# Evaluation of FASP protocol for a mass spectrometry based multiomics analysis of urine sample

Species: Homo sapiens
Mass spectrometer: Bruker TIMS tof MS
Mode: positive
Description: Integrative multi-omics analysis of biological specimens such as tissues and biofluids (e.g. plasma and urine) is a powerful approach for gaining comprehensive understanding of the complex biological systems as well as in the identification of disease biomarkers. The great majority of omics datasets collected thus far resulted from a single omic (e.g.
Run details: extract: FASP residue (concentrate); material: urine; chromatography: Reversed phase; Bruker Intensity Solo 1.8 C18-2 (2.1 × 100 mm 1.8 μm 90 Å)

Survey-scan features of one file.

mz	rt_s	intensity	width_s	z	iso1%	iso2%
159.0280	459	3.1e3	7	-	-	-
374.2523	459	2.7e3	6	-	-	-
504.2883	459	2.3e3	3	-	-	-
909.7598	459	6.8e3	6	3	140	-
185.0589	459	5.5e3	8	-	-	-
211.1685	459	4.1e3	6	-	-	-
591.1663	459	3.9e3	7	-	-	-
122.0264	459	3.5e3	6	-	-	-
193.1580	459	3.0e3	6	-	-	-
488.2682	459	2.6e3	6	-	-	-
441.2733	459	2.1e3	6	-	-	-
175.1475	460	5.1e3	6	1	19	-
79.0541	460	3.3e3	11	-	-	-
206.0790	460	3.1e3	9	-	-	-
327.1063	460	2.4e3	8	-	-	-
133.1007	460	2.3e3	7	-	-	-
475.3239	461	8.8e3	5	1	27	-
326.1950	461	8.1e3	4	1	30	-
325.1346	461	2.8e3	6	-	-	-
496.1801	461	7.5e3	6	1	23	-
381.1742	461	4.2e3	7	1	18	-
1098.5132	461	2.6e3	6	3	114	-
303.1542	462	1.0e4	7	-	-	-
187.1323	462	9.8e3	6	1	11	-
376.2680	462	6.0e3	5	-	-	-
824.6375	462	4.5e3	5	-	-	-
824.3857	462	4.4e3	6	2	77	-
363.1637	462	4.1e3	9	1	20	-
172.0599	462	3.1e3	5	-	-	-
484.1830	462	2.6e3	7	-	-	-
383.1298	462	2.3e3	25	-	-	-
205.1427	462	7.2e3	6	1	14	-
345.1530	462	4.9e3	7	1	21	-
60.0807	462	3.8e3	5	-	-	-
824.1358	462	2.3e3	7	-	-	-
169.1218	463	1.1e4	6	-	-	-
215.1273	463	7.7e3	4	-	-	-
85.0283	463	2.8e3	7	-	-	-
301.1423	463	2.4e3	8	-	-	-
696.4343	463	2.3e3	5	1	39	-
184.0963	464	8.0e3	8	1	11	-
81.0697	464	6.9e3	9	-	-	-
209.0801	464	6.1e3	7	-	-	-
130.0645	464	5.7e3	9	-	-	-
954.7624	464	3.8e3	9	3	160	-
304.1552	464	3.1e3	6	-	-	-
245.1272	464	2.3e3	7	-	-	-
431.0957	464	5.2e3	7	1	25	-
352.1017	464	4.4e3	9	1	25	-
53.0384	464	3.6e3	11	-	-	-
435.2506	464	2.6e3	9	1	34	-
279.1306	465	7.3e3	7	-	-	-
1006.7916	465	4.0e3	7	3	130	-
211.1434	465	3.9e3	6	-	-	-
352.1744	465	2.2e3	5	-	-	-
257.1694	465	2.1e3	7	-	-	-
240.1223	465	1.1e4	7	1	15	-
269.1487	465	9.3e3	7	-	-	-
297.1470	465	5.4e3	7	1	21	-
315.1579	465	5.3e3	6	1	22	-
109.0643	465	4.3e3	9	-	-	-
125.0956	465	3.1e3	6	-	-	-
197.0801	465	2.8e3	7	-	-	-
353.0856	465	2.8e3	7	-	-	-
333.1684	465	2.7e3	7	-	-	-
225.1480	465	2.5e3	9	-	-	-
61.0100	465	2.2e3	5	-	-	-
397.1095	466	6.3e3	7	1	19	-
359.1305	466	4.4e3	8	1	20	-
550.2628	466	3.6e3	6	-	-	-
265.1066	466	3.3e3	6	-	-	-
509.2000	466	2.9e3	7	-	-	-
398.1801	466	2.3e3	7	-	-	-
370.2212	466	6.0e3	6	1	21	-
385.1115	466	5.3e3	8	1	25	-
395.1324	466	5.2e3	10	1	27	-
441.1378	466	4.9e3	8	1	26	-
392.1544	466	3.3e3	7	1	40	-
143.1062	466	2.9e3	6	-	-	-
51.0228	466	2.6e3	11	-	-	-
252.1226	466	2.1e3	7	-	-	-
147.0762	467	6.4e3	7	-	-	-
253.1430	467	5.1e3	12	-	-	-
354.2264	467	5.1e3	6	-	-	-
129.0655	467	4.5e3	9	-	-	-
268.1174	467	4.3e3	7	-	-	-
181.0854	467	3.2e3	9	-	-	-
199.0957	467	2.9e3	9	-	-	-
105.0330	467	2.7e3	7	-	-	-
290.1774	467	2.2e3	5	-	-	-
271.1532	467	2.1e3	23	-	-	-
151.0749	468	4.9e3	7	-	-	-
456.1860	468	2.9e3	6	-	-	-
369.1279	468	5.8e3	9	1	22	-
194.0807	468	4.9e3	7	-	-	-
193.0856	468	4.0e3	7	-	-	-
265.1170	468	3.1e3	5	-	-	-
334.2038	468	2.3e3	6	-	-	-
374.0835	469	1.0e4	9	-	-	-
342.2626	469	3.8e3	4	-	-	-
111.0799	469	3.0e3	9	-	-	-
264.1249	469	2.6e3	6	-	-	-
50.0150	469	2.5e3	9	-	-	-
343.2218	469	7.0e3	6	1	21	-
116.0700	469	5.6e3	10	-	-	-
340.1566	469	3.6e3	6	1	38	-
58.0650	469	3.5e3	5	-	-	-
284.1312	469	3.4e3	7	-	-	-
316.1276	469	3.3e3	7	-	-	-
315.1215	469	3.0e3	8	-	-	-
548.2693	469	2.4e3	14	1	31	-
297.1116	469	2.3e3	9	-	-	-
186.1118	470	1.2e4	7	-	-	-
137.0592	470	5.7e3	8	-	-	-
305.1101	470	4.0e3	6	-	-	-
235.1323	470	3.1e3	9	-	-	-
352.1601	470	3.1e3	5	1	27	-
399.1249	470	2.8e3	13	-	-	-
300.0890	470	2.6e3	3	-	-	-
394.1953	470	3.8e3	7	-	-	-
358.2212	471	3.8e3	6	1	29	-
301.1748	471	3.5e3	11	1	29	-
350.1583	472	7.9e3	5	-	-	-
473.1973	472	3.9e3	6	1	28	-
311.1958	472	3.7e3	7	1	23	-
626.2052	472	7.7e3	6	1	36	-
299.1270	472	3.6e3	7	-	-	-
221.1529	472	2.5e3	8	-	-	-
183.1010	472	2.5e3	17	-	-	-
433.2056	472	2.1e3	8	-	-	-
318.2263	473	5.8e3	9	1	22	-
509.2380	473	4.7e3	8	1	33	-
297.0893	473	3.3e3	8	1	22	-
239.0881	473	2.9e3	6	-	-	-
83.0854	473	8.9e3	7	-	-	-
55.0541	473	7.8e3	10	-	-	-
306.1687	473	5.2e3	6	1	24	-
311.1476	473	5.0e3	8	-	-	-
494.1999	473	4.7e3	7	1	38	-
376.1851	473	4.5e3	10	-	-	-
329.1580	473	4.0e3	6	1	18	-
76.0391	473	3.2e3	4	-	-	-
387.1619	473	3.2e3	12	-	-	-
346.2574	473	3.1e3	8	-	-	-
259.1425	473	2.4e3	7	-	-	-
187.1152	473	2.1e3	8	-	-	-
315.1939	474	3.4e3	8	-	-	-
208.0944	474	3.2e3	8	-	-	-
393.1145	474	2.7e3	7	1	38	-
193.1214	474	2.4e3	6	-	-	-
427.1564	474	2.6e3	13	-	-	-
293.1378	474	2.3e3	9	-	-	-
205.0852	475	1.1e4	8	1	19	-
223.0957	475	7.8e3	8	-	-	-
385.1456	475	3.3e3	16	1	29	-
121.0278	475	2.8e3	9	-	-	-
537.1581	476	4.6e3	8	1	45	-
304.1588	476	3.4e3	7	1	25	-
491.2259	476	2.4e3	7	-	-	-
479.1896	476	1.1e4	7	-	-	-
237.1839	477	5.1e3	8	-	-	-
452.2447	477	3.6e3	5	1	29	-
313.1784	477	2.4e3	7	-	-	-
502.2840	478	9.6e3	10	1	30	8
267.1218	478	8.5e3	8	-	-	-
471.2182	478	6.5e3	8	-	-	-
100.0753	478	5.7e3	7	-	-	-
265.1423	478	4.9e3	9	-	-	-
483.1458	478	3.2e3	8	1	27	-
182.0804	478	3.2e3	7	-	-	-
399.1643	478	3.0e3	6	-	-	-
569.1782	478	2.3e3	6	1	38	-
71.0489	478	2.3e3	15	-	-	-
286.6778	479	1.1e4	5	-	-	-
60.0806	479	7.6e3	6	-	-	-
85.0283	479	7.1e3	5	-	-	-
485.2573	479	5.3e3	9	1	24	-
453.1848	479	2.9e3	7	1	30	-
463.1567	479	2.4e3	6	1	44	-
559.1402	479	2.4e3	8	-	-	-
107.0487	479	2.3e3	6	-	-	-
501.1712	479	3.6e3	8	1	36	-
416.2994	479	3.2e3	5	1	24	-
247.1321	479	2.6e3	12	-	-	-
252.1223	479	2.5e3	9	-	-	-
543.2786	479	2.2e3	6	1	31	-
303.1581	480	8.3e3	7	-	-	-
473.2304	480	6.9e3	5	1	33	-
309.2259	480	6.2e3	9	1	21	-
467.2468	480	3.0e3	8	-	-	-
219.1009	480	6.3e3	8	1	20	-
237.1113	480	4.9e3	8	-	-	-
123.0799	480	3.5e3	8	-	-	-
291.1304	480	3.4e3	8	1	21	-
316.2105	481	1.1e4	7	1	22	-
345.2043	481	4.5e3	6	-	-	-
273.1663	481	3.6e3	9	-	-	-
428.1544	481	2.5e3	8	-	-	-
757.3984	481	3.2e3	5	1	54	-
407.1658	482	2.4e3	7	1	38	-
59.0490	482	2.1e3	16	-	-	-
287.1455	483	8.3e3	12	-	-	-
262.2368	483	5.0e3	5	1	21	-
379.1012	483	2.7e3	8	-	-	-
351.1039	483	2.2e3	8	1	36	-
393.1465	483	2.2e3	6	-	-	-
449.1064	484	7.5e3	8	1	24	-
329.1222	484	4.5e3	8	1	24	-
273.0750	484	4.1e3	8	-	-	-
279.1314	484	2.5e3	6	-	-	-
208.0967	484	2.2e3	9	-	-	-
506.2006	484	2.1e3	7	-	-	-
385.1843	484	6.1e3	7	1	19	-
209.1529	484	4.1e3	8	1	22	-
347.1830	484	3.6e3	6	1	22	-
262.1063	484	2.9e3	7	-	-	-
293.1013	484	2.6e3	9	-	-	-
389.2155	484	2.5e3	7	1	25	-
191.1423	485	5.7e3	6	-	-	-
412.1891	485	3.5e3	6	1	45	-
257.1488	485	3.0e3	7	-	-	-
314.1407	485	2.6e3	5	-	-	-
177.1632	485	2.5e3	6	-	-	-
237.1480	485	2.5e3	13	-	-	-
350.1590	486	5.4e3	6	-	-	-
306.1695	486	3.4e3	5	1	25	-
260.0930	486	2.6e3	9	-	-	-
311.0183	486	2.5e3	8	-	-	-
372.2367	486	9.5e3	6	1	22	-
229.0158	486	2.9e3	8	-	-	-
272.1677	487	6.1e3	7	-	-	-
278.1045	487	4.0e3	7	-	-	-
1007.1743	487	3.1e3	4	3	163	-
232.0995	487	2.2e3	11	-	-	-
523.2520	487	6.1e3	9	1	31	-
234.2058	487	5.3e3	5	-	-	-
455.1531	487	3.6e3	8	1	32	-
426.2045	487	3.4e3	5	-	-	-
329.1582	487	3.2e3	9	-	-	-
494.2007	487	2.5e3	6	1	33	-
599.3995	487	2.5e3	5	-	-	-
432.3457	488	5.4e3	5	1	37	-
305.1849	488	4.6e3	7	-	-	-
90.0546	488	3.5e3	3	-	-	-
447.1958	488	2.8e3	10	1	35	-
115.0386	488	2.7e3	6	-	-	-
281.1008	488	2.6e3	9	-	-	-
305.1113	488	2.4e3	7	-	-	-
289.0365	488	7.0e3	8	-	-	-
385.1121	488	5.6e3	8	1	21	-
288.0836	488	3.2e3	7	-	-	-
231.0632	488	2.5e3	10	-	-	-
424.1887	488	2.3e3	6	-	-	-
130.0494	489	8.0e3	9	-	-	-
129.0655	489	7.6e3	8	-	-	-
358.2574	489	6.8e3	8	1	24	-
293.1449	489	6.0e3	6	1	22	28
192.0730	489	4.9e3	7	-	-	-
268.1354	489	4.5e3	6	-	-	-
254.1380	489	3.6e3	7	-	-	-
86.0964	489	2.6e3	3	-	-	-
391.0984	489	2.5e3	7	-	-	-
450.1746	489	2.4e3	7	-	-	-
303.1323	489	2.2e3	9	-	-	-
759.3862	489	2.2e3	5	-	-	-
332.2056	489	2.1e3	7	-	-	-
147.0761	490	7.8e3	7	-	-	-
249.1118	490	6.7e3	12	1	16	-
387.1612	490	5.6e3	8	1	25	-
197.1280	490	3.6e3	7	-	-	-
297.0896	490	2.9e3	9	-	-	-
475.2457	490	1.1e4	5	1	26	7
483.1457	490	8.8e3	8	1	20	-
285.1322	490	6.6e3	9	1	21	-
369.1507	490	6.1e3	8	1	31	-
207.1008	490	4.9e3	12	-	-	-
153.1269	490	4.5e3	9	1	17	-
171.1375	490	4.5e3	10	-	-	-
162.0906	490	4.3e3	8	-	-	-
229.1426	490	4.0e3	7	-	-	-
421.1590	490	3.3e3	7	-	-	-
473.1979	490	3.1e3	9	1	31	-
189.1479	490	2.7e3	8	-	-	-
413.2147	490	2.4e3	6	-	-	-
225.1222	490	2.3e3	8	-	-	-
342.2266	490	2.2e3	7	-	-	-
209.0802	491	5.6e3	8	1	14	-
450.2297	491	3.0e3	6	1	38	-
461.1627	491	2.1e3	8	-	-	-
266.1015	491	1.1e4	7	1	13	-
193.0852	491	4.3e3	9	-	-	-
163.0749	491	3.1e3	9	-	-	-
46.0651	491	2.4e3	17	-	-	-
444.1849	491	2.3e3	7	-	-	-
349.0882	492	5.0e3	8	-	-	-
281.1463	492	4.0e3	8	-	-	-
242.1379	492	2.9e3	8	-	-	-
290.1179	492	3.0e3	7	-	-	-
407.0937	492	2.2e3	8	-	-	-
513.1350	493	6.5e3	9	1	29	-
134.0958	493	6.3e3	7	1	14	-
508.1798	493	4.3e3	8	-	-	-
285.1834	493	2.9e3	6	-	-	-
498.2322	493	2.2e3	6	-	-	-
205.0853	494	6.5e3	8	-	-	-
308.1517	494	4.1e3	7	-	-	-
149.0591	494	2.7e3	8	-	-	-
422.2272	494	2.5e3	8	-	-	-
399.1274	494	2.4e3	8	-	-	-
213.1590	494	5.2e3	6	-	-	-
303.1945	494	5.0e3	6	-	-	-
457.1320	494	2.2e3	9	-	-	-
395.1327	494	2.2e3	8	-	-	-
311.1475	495	9.5e3	8	-	-	-
443.1532	495	6.0e3	10	1	23	-
385.1457	495	3.6e3	8	-	-	-
425.1428	495	7.9e3	9	1	22	-
504.2056	495	7.5e3	8	1	27	-
301.1171	495	6.3e3	6	1	26	-
407.1321	495	2.5e3	14	-	-	-
393.1466	496	9.3e3	6	1	25	-
294.1403	496	5.7e3	8	1	17	-
340.7820	496	3.3e3	5	-	-	-
345.1173	496	2.8e3	8	1	31	-
151.0748	496	2.7e3	12	-	-	-
221.0788	496	2.5e3	8	-	-	-
351.2490	497	9.1e3	5	2	43	-
331.2527	497	6.8e3	5	2	43	-
491.1535	497	6.6e3	8	1	32	-
322.2001	497	3.2e3	6	-	-	-
349.1994	497	3.2e3	8	1	30	-
265.1059	497	2.9e3	12	-	-	-
181.0853	497	2.8e3	9	-	-	-
331.1892	497	2.4e3	7	-	-	-
487.1713	497	2.2e3	8	-	-	-
359.2318	497	2.2e3	6	-	-	-
276.7268	497	1.1e4	5	2	31	-
298.1144	497	5.6e3	8	-	-	-
452.3581	497	2.6e3	5	-	-	-
478.2631	498	7.4e3	6	1	31	-
477.2611	498	6.2e3	6	-	-	-
223.0957	498	3.7e3	9	-	-	-
361.1994	498	3.7e3	8	-	-	-
332.2416	498	2.3e3	6	-	-	-
360.2731	498	6.6e3	5	1	27	-
91.0539	498	5.5e3	18	-	-	-
79.0540	498	5.2e3	11	-	-	-
461.2265	498	4.9e3	6	1	37	-
261.1113	498	4.2e3	7	-	-	-
346.2572	498	3.4e3	6	1	25	-
253.1421	498	3.1e3	12	-	-	-
83.0490	498	3.1e3	3	-	-	-
302.1020	498	2.7e3	6	1	24	-
123.0436	498	2.7e3	10	-	-	-
614.1994	498	2.4e3	5	2	64	-
390.1825	499	6.0e3	8	-	-	-
167.1425	499	2.3e3	8	-	-	-
203.0696	499	1.1e4	7	1	15	-
387.1999	499	9.9e3	7	-	-	-
292.1169	499	8.0e3	7	-	-	-
416.3507	499	7.0e3	5	1	30	-
409.1491	499	2.3e3	16	-	-	-
342.2263	500	2.3e3	7	-	-	-
491.2623	501	7.1e3	6	1	36	-
449.2516	501	3.8e3	6	1	25	-
527.2800	501	3.8e3	7	1	42	-
297.2201	501	3.4e3	6	1	25	-
353.1581	501	3.1e3	9	1	28	-
292.1899	501	2.7e3	5	-	-	-
539.2466	501	2.1e3	8	-	-	-
149.1319	501	1.1e4	8	1	15	-
643.3498	501	5.1e3	6	-	-	-
177.1268	501	3.9e3	9	-	-	-
93.0696	501	3.1e3	9	-	-	-
509.2364	501	2.8e3	8	-	-	-
67.0541	501	2.7e3	9	-	-	-
813.3720	501	2.5e3	6	1	57	-
211.1320	501	2.5e3	13	-	-	-
255.2097	501	2.2e3	9	-	-	-
85.0282	502	7.8e3	6	-	-	-
60.0806	502	6.0e3	6	-	-	-
424.2163	502	5.9e3	9	-	-	-
81.0697	502	4.0e3	10	-	-	-
498.2328	502	2.4e3	8	-	-	-
445.1448	502	2.4e3	8	-	-	-
107.0852	502	2.3e3	9	-	-	-
233.1189	502	4.1e3	12	-	-	-
452.2455	502	3.6e3	6	1	25	-
229.1425	502	2.5e3	6	-	-	-
388.2034	502	2.4e3	11	-	-	-
333.2045	502	2.2e3	11	-	-	-
395.2522	502	2.2e3	8	-	-	-
642.3462	503	1.2e4	7	-	-	-
300.7051	503	7.1e3	4	-	-	-
417.2105	503	7.1e3	9	-	-	-
257.1889	503	4.4e3	8	-	-	-
139.1111	503	3.6e3	5	-	-	-
325.1637	503	2.3e3	9	-	-	-
287.1982	503	3.8e3	11	-	-	-
332.1879	503	3.3e3	8	-	-	-
